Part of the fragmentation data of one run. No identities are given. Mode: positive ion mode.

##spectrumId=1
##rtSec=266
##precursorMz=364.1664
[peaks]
72.0816 29
93.0696 28
103.0538 166
120.0798 1000
121.0823 95
171.0761 33
213.0942 27
221.0902 48
222.1004 71
227.0984 27
228.0990 41
235.0903 25
236.0988 29
244.0988 22
262.1226 46
271.1237 28
273.0888 29
275.1271 53
285.1241 50
301.0838 35
317.1358 60
319.0929 21
323.1344 22
326.1418 305
327.1471 24
340.1388 21
341.1468 51
344.1237 23
349.1419 39
$$$$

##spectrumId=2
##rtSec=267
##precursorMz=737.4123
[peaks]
70.0656 100
110.0706 107
171.0751 73
183.1474 607
184.1506 72
189.0853 134
211.1421 532
212.1452 75
217.0797 350
245.1836 189
251.1479 112
316.1474 120
342.2356 1000
343.2386 212
365.1901 68
405.1898 65
445.1893 80
461.2826 84
461.7312 118
462.2329 65
494.2309 74
510.2569 95
510.7578 58
552.3713 58
552.8008 65
559.2307 100
566.7986 118
567.2988 82
607.3141 93
615.3240 238
615.8256 170
616.3275 70
671.8665 67
672.3141 127
672.3638 66
706.3817 68
$$$$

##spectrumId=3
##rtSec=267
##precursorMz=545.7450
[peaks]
110.0710 32
120.0794 329
121.0830 50
129.1011 58
166.0860 33
236.1069 34
247.1410 40
287.1223 36
326.1421 101
335.1557 163
335.6571 64
349.1456 134
349.6564 65
358.1571 289
358.6560 124
387.1602 34
390.6686 56
391.1675 54
399.6757 1000
400.1751 409
400.6789 126
401.6693 40
413.1798 42
413.6725 305
414.1710 110
414.6765 48
422.6732 176
423.1793 74
423.6825 35
449.2126 44
449.7097 69
453.1757 29
463.2038 31
472.2151 208
472.7113 117
545.7448 290
$$$$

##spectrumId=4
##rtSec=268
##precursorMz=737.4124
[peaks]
70.0661 126
86.0963 68
110.0704 142
171.0748 94
183.1477 723
184.1502 80
189.0851 168
197.1273 72
211.1421 578
212.1453 83
217.0797 415
245.1836 221
251.1481 139
296.1946 71
316.1475 139
342.2360 1000
343.2395 216
365.1902 93
405.1893 69
445.1898 94
461.2838 84
461.7320 138
462.2334 73
494.2321 85
510.2573 107
552.3706 67
552.8011 72
559.2298 116
566.7988 117
567.3005 88
593.3004 71
607.3145 107
615.3247 197
615.8259 161
672.3145 143
706.3821 83
$$$$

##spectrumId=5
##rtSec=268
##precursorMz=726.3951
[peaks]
86.0962 79
101.0705 78
150.0574 177
169.1321 283
197.1268 562
199.1057 376
227.1004 1000
228.1035 139
242.1475 92
245.1266 100
249.1244 246
295.1863 168
296.1943 760
297.1978 133
298.1741 75
326.1690 452
327.1701 78
338.1329 72
342.1782 270
367.2664 120
393.2464 90
395.2614 377
396.2660 99
425.2615 99
425.7621 76
427.2664 123
455.2624 344
456.2661 111
472.2881 99
475.2189 537
476.2219 141
486.2686 83
492.3154 145
555.3259 97
583.3193 567
584.3218 205
$$$$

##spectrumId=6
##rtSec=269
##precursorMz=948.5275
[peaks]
136.0742 417
169.1320 339
181.0954 154
183.1472 144
197.1269 323
211.1419 264
231.1678 311
273.1053 120
279.1314 860
280.1360 154
292.1261 584
293.1299 118
307.1264 955
308.1294 186
310.2098 202
324.2249 143
435.1832 278
436.1685 541
437.1718 117
441.3034 479
533.2202 143
559.3248 135
615.8658 286
616.3668 186
632.2862 209
672.4100 138
730.9455 372
731.4470 374
731.9499 155
745.3722 266
802.3924 124
833.4467 219
833.9500 211
889.9883 186
890.4874 173
948.5281 1000
$$$$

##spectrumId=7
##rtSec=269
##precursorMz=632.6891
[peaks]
70.0661 133
86.0961 316
116.0701 171
118.0863 76
120.0782 82
136.0741 883
137.0773 133
169.1316 419
181.0952 199
183.1466 190
197.1256 213
199.1036 92
202.0830 120
211.1441 154
227.0990 78
231.1681 286
235.1068 71
273.1062 62
275.1015 82
279.1304 1000
280.1360 112
292.1251 295
307.1256 589
308.1304 101
310.2079 69
322.1779 61
326.1689 70
370.1635 69
371.2564 93
435.1824 82
436.1717 130
467.2743 73
510.8002 103
511.3044 81
606.3256 84
626.3706 72
$$$$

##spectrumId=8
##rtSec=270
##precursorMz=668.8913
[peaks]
70.0660 214
86.0964 425
132.0992 249
136.0743 1000
169.1324 320
171.1479 245
181.0945 344
183.1480 543
197.1258 289
199.1407 512
199.1784 753
211.1417 262
227.1002 370
227.1716 667
228.1766 168
231.1669 138
258.1068 249
275.0995 165
277.1528 130
292.1264 587
293.1335 122
326.1703 143
342.1830 186
342.2353 266
390.2345 226
404.1410 159
405.2070 212
421.1696 234
455.2645 219
457.2654 177
518.2924 179
583.3166 310
584.3126 148
647.3340 370
648.3397 195
654.3677 201
$$$$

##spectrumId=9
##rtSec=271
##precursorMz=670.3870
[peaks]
70.0652 266
86.0970 569
129.1008 144
132.1015 271
136.0741 1000
137.0777 148
169.1313 363
171.1458 144
181.0942 379
183.1460 500
197.1256 286
199.1037 237
199.1430 428
199.1790 729
211.1417 140
227.1016 333
227.1726 581
243.1295 154
245.1829 137
249.1574 163
258.1053 232
264.1316 194
277.1513 148
292.1261 603
326.1681 165
342.1775 144
342.2335 277
358.1971 166
405.2128 143
421.1677 493
455.2573 208
518.2892 141
534.2578 151
583.3190 297
647.3361 236
654.3643 181
$$$$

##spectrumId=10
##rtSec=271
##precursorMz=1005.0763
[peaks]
120.0804 321
129.1017 128
136.0741 424
181.0952 154
183.1470 167
199.1777 275
211.1421 198
226.1159 241
227.1735 569
258.1068 233
278.1486 134
292.1264 452
296.1573 189
323.1665 172
342.2365 477
390.2362 199
395.2249 231
407.2615 156
410.2005 148
421.1697 371
422.1700 153
430.2261 194
518.2923 244
526.2619 181
527.2761 1000
528.2773 264
534.2502 259
619.3423 134
647.3336 656
648.3369 273
681.4095 174
922.4496 131
942.8171 141
956.5342 148
995.5952 188
1005.0753 883
$$$$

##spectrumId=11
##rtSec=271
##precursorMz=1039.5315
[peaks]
120.0786 218
159.1105 116
187.1058 115
212.1379 155
226.1161 167
231.1696 95
245.1257 95
278.1479 102
295.1379 120
295.1751 115
296.1566 130
313.1515 129
323.1685 550
324.1724 100
367.2297 121
392.1884 563
393.1900 152
395.2241 165
410.1995 349
428.2110 412
429.2171 90
491.2569 369
492.2608 114
509.2692 135
526.2640 150
542.2606 90
543.3089 177
640.3604 1000
641.3650 350
642.3669 84
672.3177 130
673.3275 119
787.4263 117
809.3721 108
922.4528 144
948.1403 89
$$$$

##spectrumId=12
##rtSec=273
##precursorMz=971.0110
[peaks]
136.0743 204
166.0513 478
169.1314 171
197.1266 222
217.1322 248
227.1008 294
235.1420 301
245.1250 196
263.1355 190
265.1191 452
296.1949 220
308.1935 175
326.1657 203
340.1582 185
342.1781 188
360.1893 124
391.2312 140
409.2399 161
453.2396 156
455.2595 247
472.2864 137
491.2109 1000
492.2153 232
537.2973 181
583.3179 677
584.3201 239
620.3339 144
638.3423 388
700.3519 145
756.8915 132
809.4125 145
887.9560 204
888.4589 184
888.9592 135
908.4805 172
933.5291 128
$$$$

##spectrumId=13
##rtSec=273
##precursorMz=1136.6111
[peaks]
130.0482 27
147.0744 72
197.1264 28
217.1309 27
235.1421 22
245.1250 31
260.1577 80
263.1359 22
296.1930 44
340.1597 27
342.1772 93
343.1812 25
395.2607 23
409.2405 32
427.2667 38
455.2600 132
456.2637 34
504.2751 62
537.2971 23
584.3048 22
601.3281 1000
602.3311 343
603.3329 74
638.3445 82
639.3490 23
700.3947 79
701.3978 29
834.4630 27
887.9570 62
888.4605 56
888.9572 29
933.5300 42
934.5355 21
1032.5963 102
1033.6001 64
1034.6060 22
$$$$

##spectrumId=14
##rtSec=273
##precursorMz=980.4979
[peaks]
120.0798 314
136.0739 1000
197.1273 239
217.1303 812
226.1163 290
227.1002 242
235.1414 990
245.1262 752
263.1358 882
296.1906 210
326.1674 198
340.1583 626
341.1618 210
360.1899 210
425.2502 201
428.2097 462
453.2414 433
473.2729 195
491.2124 389
507.2586 193
548.2537 308
578.2953 252
635.3391 223
638.3434 240
700.3523 458
700.8542 363
715.0251 469
715.3624 549
715.6946 406
716.0285 240
756.8966 234
757.3950 237
816.4310 240
817.4258 183
887.9614 190
888.4493 239
$$$$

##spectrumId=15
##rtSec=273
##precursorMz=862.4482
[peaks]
70.0657 117
86.0958 225
120.0791 200
136.0745 947
137.0765 133
147.0746 134
183.1470 108
217.1314 1000
218.1348 95
226.1155 282
231.1687 126
235.1415 853
245.1246 336
251.1489 96
263.1349 367
337.2189 93
340.1588 398
425.2432 115
453.2415 199
455.2603 102
502.2747 117
557.6275 118
578.2880 134
601.3271 438
602.3311 136
647.3325 98
708.3726 106
708.7025 111
796.6689 122
796.9178 122
813.9183 163
814.4255 231
816.4308 154
835.9373 284
836.4358 303
836.9429 146
$$$$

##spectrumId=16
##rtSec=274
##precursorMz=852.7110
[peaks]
120.0784 193
130.0487 300
136.0748 334
147.0748 615
169.1322 186
197.1267 197
217.1316 301
226.1139 99
227.1031 96
235.1411 305
245.1248 288
260.1580 316
263.1345 195
296.1928 181
308.1948 177
314.1822 111
340.1572 185
342.1777 380
343.1816 122
360.1906 99
391.2325 161
395.2620 145
409.2408 191
427.2664 140
455.2604 301
456.2658 93
504.2784 92
537.2963 168
601.3289 1000
602.3297 325
620.3298 100
638.3462 264
639.3434 90
700.3527 138
700.8497 95
756.8942 136
$$$$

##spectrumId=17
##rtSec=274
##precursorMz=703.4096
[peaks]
70.0660 180
86.0963 708
118.0854 126
136.0741 1000
137.0771 102
169.1313 264
181.0952 333
183.1472 273
197.1262 194
199.1785 815
200.1812 114
211.1418 197
227.1729 833
228.1754 130
230.1115 90
231.1680 734
232.1714 98
249.1562 103
258.1053 320
275.0997 103
292.1260 779
293.1295 141
310.2098 98
390.2342 214
404.1414 93
405.2094 188
407.2610 134
421.1671 440
422.1706 115
518.2920 208
534.2500 163
619.3391 94
647.3340 423
648.3345 160
654.3653 102
683.3907 150
$$$$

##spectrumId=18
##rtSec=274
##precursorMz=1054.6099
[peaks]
136.0741 188
181.0947 65
199.1782 154
211.1418 93
227.1731 272
231.1678 82
258.1057 136
292.1262 301
324.2253 66
390.2351 152
405.2100 79
407.2615 93
421.1686 275
422.1714 62
441.3028 246
442.3065 60
518.2925 207
519.2932 66
534.2510 155
619.3385 115
647.3335 548
648.3362 209
730.9451 99
731.4461 70
843.4525 112
939.0283 128
939.5273 134
940.0306 75
941.0270 72
941.5256 62
956.5353 138
957.5375 70
995.5681 102
996.0698 105
996.5696 68
1054.6091 1000
$$$$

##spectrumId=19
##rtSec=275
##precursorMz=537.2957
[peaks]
70.0656 88
84.0441 92
86.0961 374
102.0552 65
119.0477 57
136.0741 1000
137.0771 145
155.0780 64
169.1320 200
181.0951 279
182.0991 57
197.1252 73
199.1783 309
200.1790 54
227.1738 241
228.1790 57
230.1101 49
241.0792 54
249.1576 81
258.1042 54
275.1008 60
292.1260 205
293.1279 46
358.1925 54
390.2316 55
421.1678 51
429.2135 52
457.7267 50
458.2299 46
458.7319 63
514.2714 61
514.7681 59
515.7722 46
522.7801 84
523.2828 49
$$$$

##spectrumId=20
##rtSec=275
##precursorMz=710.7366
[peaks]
70.0663 149
86.0963 588
136.0735 977
137.0783 128
169.1305 183
181.0950 333
183.1473 239
197.1253 135
199.1784 1000
200.1804 110
211.1432 116
227.1729 605
231.1678 431
232.1679 81
249.1585 145
258.1049 127
292.1248 364
390.2383 113
404.1412 80
405.2087 80
421.1656 185
647.3357 115
$$$$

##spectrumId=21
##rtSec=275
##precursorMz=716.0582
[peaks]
86.0964 768
110.0706 147
120.0784 171
136.0740 932
169.1308 345
181.0969 261
188.0677 189
197.1243 521
199.1049 307
199.1782 838
200.1798 140
205.0942 164
217.1290 145
227.1008 1000
227.1722 374
231.1677 294
292.1266 422
295.1877 144
296.1952 661
326.1680 439
342.1752 195
365.1895 281
393.2334 169
395.2640 352
427.2681 143
455.2613 375
456.2646 139
457.2593 528
458.2629 176
478.2735 185
583.3193 439
584.3285 128
601.3155 157
639.3378 149
688.4069 196
716.0549 430
$$$$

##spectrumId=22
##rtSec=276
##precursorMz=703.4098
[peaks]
70.0661 167
86.0966 778
118.0845 192
136.0745 1000
169.1324 269
181.0954 387
183.1465 258
197.1271 204
199.1788 868
200.1823 137
211.1422 201
227.1727 850
228.1772 131
230.1117 136
231.1681 679
232.1711 107
249.1583 141
258.1046 310
275.1024 104
283.1408 111
292.1257 835
293.1294 148
310.2095 105
390.2354 239
404.1416 101
405.2115 195
407.2625 126
421.1678 553
422.1714 147
518.2928 190
534.2500 185
619.3436 116
647.3343 439
648.3387 184
654.3657 103
683.3910 190
$$$$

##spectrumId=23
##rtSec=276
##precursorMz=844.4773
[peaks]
70.0657 42
86.0964 43
110.0711 43
183.1475 309
187.1422 919
188.1453 82
211.1422 380
212.1447 48
215.1368 444
216.1391 57
217.0800 52
245.1834 118
251.1481 52
316.1473 45
316.1820 84
342.2358 1000
343.2392 181
413.2002 45
431.2100 151
461.2809 48
494.2307 59
502.2827 44
512.2644 47
530.2766 68
552.3721 83
583.3183 54
607.3142 70
673.8633 49
674.3657 44
722.3895 49
722.8934 44
737.4138 48
778.9276 45
779.4313 53
809.3732 58
844.4760 172
$$$$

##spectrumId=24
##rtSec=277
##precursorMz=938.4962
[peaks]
101.0707 162
159.0902 154
183.1476 236
188.0684 285
205.0954 471
211.1420 385
216.0960 194
217.0795 204
242.1470 296
292.1267 1000
293.1291 175
324.2249 199
402.1737 336
403.1617 183
420.1838 498
452.2821 380
533.2657 194
539.3140 152
566.7983 184
615.3252 373
615.8257 288
657.8689 146
671.8644 313
672.3643 232
728.4066 222
728.9080 162
743.4021 702
744.4031 277
792.4318 242
792.9403 199
809.3719 307
835.9495 226
836.4503 190
922.4537 498
923.4582 302
938.4956 588
$$$$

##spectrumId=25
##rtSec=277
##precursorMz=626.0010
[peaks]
159.0901 27
183.1470 50
188.0685 142
189.0768 20
205.0951 81
211.1424 31
217.0793 51
292.1260 49
478.9864 30
539.9999 44
541.0032 101
559.0168 37
622.0222 164
623.0256 1000
624.0273 162
$$$$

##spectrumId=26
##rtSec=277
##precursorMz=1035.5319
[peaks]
120.0798 206
159.1109 84
187.1056 102
212.1387 94
226.1161 94
231.1680 82
278.1468 73
295.1367 122
295.1729 78
296.1560 103
313.1469 78
323.1683 380
382.2056 89
392.1889 560
393.1907 112
395.2240 170
410.1998 354
491.2563 303
492.2599 91
509.2675 104
526.2648 186
543.3098 142
640.3603 1000
641.3634 334
642.3668 88
645.3344 69
672.3134 71
673.3304 158
787.4278 76
809.3726 134
922.4556 145
923.4565 76
942.4796 75
942.8140 130
943.1499 103
943.4808 71
$$$$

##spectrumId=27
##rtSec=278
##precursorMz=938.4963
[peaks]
86.0964 275
101.0705 188
120.0805 243
136.0750 424
169.1321 232
183.1470 298
188.0678 375
197.1264 193
205.0939 537
211.1407 476
216.0962 254
217.0822 222
217.1323 282
227.0992 191
235.1420 240
242.1479 332
245.1254 195
292.1262 1000
324.2258 276
344.1793 383
402.1718 474
403.1599 248
420.1853 476
452.2851 317
583.3202 212
615.3248 439
615.8242 309
671.8668 363
672.3649 268
743.4019 708
744.4042 255
809.3769 355
836.4534 207
922.4535 602
923.4566 265
938.4939 496
$$$$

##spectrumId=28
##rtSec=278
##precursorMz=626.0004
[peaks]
188.0684 30
393.9671 24
477.9849 22
478.9882 30
540.0032 51
541.0041 92
542.0038 21
559.0142 32
622.0221 170
623.0256 1000
624.0269 161
$$$$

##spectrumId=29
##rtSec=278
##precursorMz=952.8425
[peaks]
120.0785 267
129.1022 123
136.0745 147
150.0558 153
197.1257 215
199.1057 295
216.0959 226
217.1321 152
226.1173 273
227.1005 786
249.1239 259
296.1947 149
303.1267 127
315.1629 173
326.1683 585
340.1579 334
342.1769 260
425.2471 140
453.2422 406
455.2610 344
475.2186 987
476.2239 248
537.2993 158
555.3203 146
583.3177 1000
584.3190 334
638.3442 379
639.3508 129
654.3207 125
750.3764 143
751.3732 135
767.3959 790
768.3989 359
809.4111 175
908.4783 158
933.5325 155
$$$$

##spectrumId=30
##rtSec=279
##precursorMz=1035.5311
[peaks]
120.0794 202
159.1108 99
187.1059 105
212.1373 98
226.1168 97
231.1688 77
278.1470 77
295.1379 110
295.1724 78
296.1582 111
313.1476 68
323.1684 374
324.1709 75
367.2310 79
382.2048 84
392.1891 549
393.1924 118
395.2243 178
410.1994 337
411.2030 71
491.2564 292
492.2605 85
509.2673 107
526.2652 180
543.3085 141
640.3602 1000
641.3637 335
642.3679 77
673.3297 136
787.4276 79
809.3725 119
922.4555 131
923.4561 70
942.4771 75
942.8143 132
943.1507 105
$$$$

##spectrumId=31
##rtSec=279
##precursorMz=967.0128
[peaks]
136.0742 167
169.1324 164
197.1265 228
199.1056 239
217.1320 228
227.1004 743
235.1419 327
245.1262 245
249.1244 257
263.1367 230
296.1937 251
308.1940 166
326.1683 469
340.1591 186
342.1785 295
391.2301 146
409.2407 156
455.2606 382
472.2885 184
475.2184 929
476.2212 222
537.2978 218
583.3183 1000
584.3218 349
620.3347 171
638.3455 411
639.3470 144
700.3533 162
756.8948 179
757.3950 156
809.4124 203
887.9596 280
888.4604 278
888.9602 151
908.4783 229
933.5317 158
$$$$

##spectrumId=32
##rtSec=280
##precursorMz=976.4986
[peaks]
136.0745 689
217.1320 747
226.1170 204
227.1003 222
235.1421 1000
236.1453 148
245.1259 538
263.1367 586
326.1686 143
340.1586 506
360.1878 272
453.2415 251
475.2181 396
507.2579 135
578.2923 208
583.3195 141
638.3441 182
700.3540 353
700.8527 257
709.6938 374
710.0288 406
710.3617 304
710.6954 164
756.8938 299
757.3964 219
816.4305 191
860.4355 162
860.7720 169
887.9592 198
888.4600 241
910.4626 168
910.7177 250
910.9672 327
911.2180 241
911.4673 163
976.4995 147
$$$$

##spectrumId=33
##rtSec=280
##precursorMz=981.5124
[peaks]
70.0664 146
86.0961 153
101.0716 140
120.0792 235
136.0742 808
197.1258 183
217.1315 713
226.1161 218
227.1010 313
235.1415 1000
236.1454 134
245.1261 461
263.1363 504
296.1913 206
323.1689 159
326.1670 216
340.1576 394
360.1873 269
391.2324 168
392.1895 215
409.2418 154
425.2481 143
453.2416 225
455.2594 132
475.2184 437
491.2568 145
578.7963 151
583.3201 206
638.3470 207
640.3555 213
700.3527 239
700.8541 175
756.8920 226
757.3967 216
816.4261 164
887.9634 141
$$$$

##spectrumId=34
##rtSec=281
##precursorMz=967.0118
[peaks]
136.0740 166
150.0564 168
197.1263 216
199.1061 234
217.1312 236
227.1003 686
235.1419 331
245.1257 245
249.1238 249
263.1363 232
296.1943 269
308.1941 176
326.1684 450
340.1581 181
342.1776 291
391.2298 149
409.2408 198
427.2667 151
455.2608 370
472.2875 181
475.2182 906
476.2211 207
537.2968 246
583.3183 1000
584.3211 361
620.3342 189
638.3443 394
700.3535 173
756.8946 182
757.3951 164
809.4126 219
887.9588 257
888.4611 279
888.9614 156
908.4776 219
933.5323 154
$$$$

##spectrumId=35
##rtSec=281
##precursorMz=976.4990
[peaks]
136.0742 684
217.1316 765
226.1157 211
227.1003 209
235.1416 1000
236.1440 150
245.1260 471
263.1364 535
326.1682 174
340.1584 458
360.1884 215
453.2413 207
475.2184 342
507.2549 131
578.2933 202
638.3450 147
700.3519 337
700.8549 256
701.3559 128
709.6923 304
710.0276 457
710.3638 318
756.8939 235
757.3957 213
816.4296 206
817.4315 133
860.4378 160
860.7728 173
887.9569 197
888.4609 196
910.4648 140
910.7157 245
910.9666 294
911.2177 249
911.4648 144
976.5015 131
$$$$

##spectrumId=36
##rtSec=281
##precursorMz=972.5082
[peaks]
136.0739 795
197.1258 178
217.1312 817
226.1162 284
227.1000 328
235.1421 1000
245.1255 580
263.1364 570
296.1938 174
308.1934 184
326.1680 271
340.1592 552
360.1874 260
409.2401 194
425.2473 166
453.2408 305
475.2181 529
537.2939 156
540.2590 209
578.2917 215
583.3194 242
634.8333 196
638.3449 284
643.3299 153
700.3521 305
700.8513 275
709.6934 335
710.0270 394
710.3616 236
756.8918 338
757.3955 280
816.4285 183
887.9597 296
888.4575 248
910.7189 198
910.9655 216
$$$$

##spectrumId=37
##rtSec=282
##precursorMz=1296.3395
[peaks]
199.1053 80
217.1313 79
227.1004 329
235.1427 111
245.1260 75
249.1245 66
263.1355 90
308.1934 68
326.1686 303
327.1715 58
340.1576 85
360.1893 66
409.2403 64
455.2615 115
475.2177 1000
476.2215 234
477.2193 81
537.2975 58
583.3192 394
584.3207 158
603.2745 93
638.3448 137
831.4214 63
831.9214 73
887.9620 174
888.4601 147
888.9620 103
1032.5996 63
1056.0554 173
1056.5551 203
1057.0593 155
1057.5323 260
1058.5315 149
1059.5358 58
1079.5128 94
1296.3387 104
$$$$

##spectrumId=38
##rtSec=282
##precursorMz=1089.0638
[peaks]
120.0794 154
159.1107 91
187.1053 99
187.1429 223
212.1377 96
215.1373 122
226.1155 88
231.1676 82
278.1460 63
295.1363 133
295.1724 78
296.1555 91
313.1455 70
323.1686 353
324.1705 76
367.2309 74
392.1892 508
393.1926 88
394.2047 77
395.2249 144
410.1993 333
411.2039 79
463.2610 66
481.2706 72
491.2560 299
492.2612 84
509.2665 114
526.2674 132
527.2713 68
543.3082 157
640.3600 1000
641.3619 320
642.3654 80
673.3310 109
787.4241 68
1014.5244 63
$$$$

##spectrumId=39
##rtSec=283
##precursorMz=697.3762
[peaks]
70.0658 82
86.0949 170
101.0702 124
105.0653 115
110.0698 131
120.0800 71
146.0575 69
159.0888 179
183.1477 254
187.1423 1000
188.0683 502
188.0993 86
188.1435 96
198.0847 65
201.1195 80
205.0945 351
206.0978 68
211.1427 250
215.1376 264
216.0972 283
217.0818 77
242.1475 92
246.1187 88
251.1507 83
285.1151 108
292.1257 408
293.1302 124
303.1278 173
324.2276 79
342.2297 91
365.1910 79
385.1470 70
402.1743 152
452.2819 105
517.2601 66
674.3570 73
$$$$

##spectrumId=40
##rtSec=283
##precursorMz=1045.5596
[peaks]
86.0965 232
120.0802 277
183.1486 293
187.1428 779
197.1292 195
205.0954 381
211.1418 402
215.1361 595
216.0977 262
242.1484 309
292.1271 924
323.1675 222
324.2257 292
326.1680 330
329.1747 186
342.2390 234
360.1882 413
392.1925 198
395.2247 209
402.1763 282
403.1681 245
420.1828 552
431.2121 244
452.2850 522
530.2792 187
533.2664 416
674.3575 204
743.4031 983
744.4051 488
778.9319 262
779.4333 226
899.5025 266
900.0002 199
943.0206 197
943.5129 193
1045.5616 1000
$$$$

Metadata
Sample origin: Mus musculus
Acquired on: impact
Sample: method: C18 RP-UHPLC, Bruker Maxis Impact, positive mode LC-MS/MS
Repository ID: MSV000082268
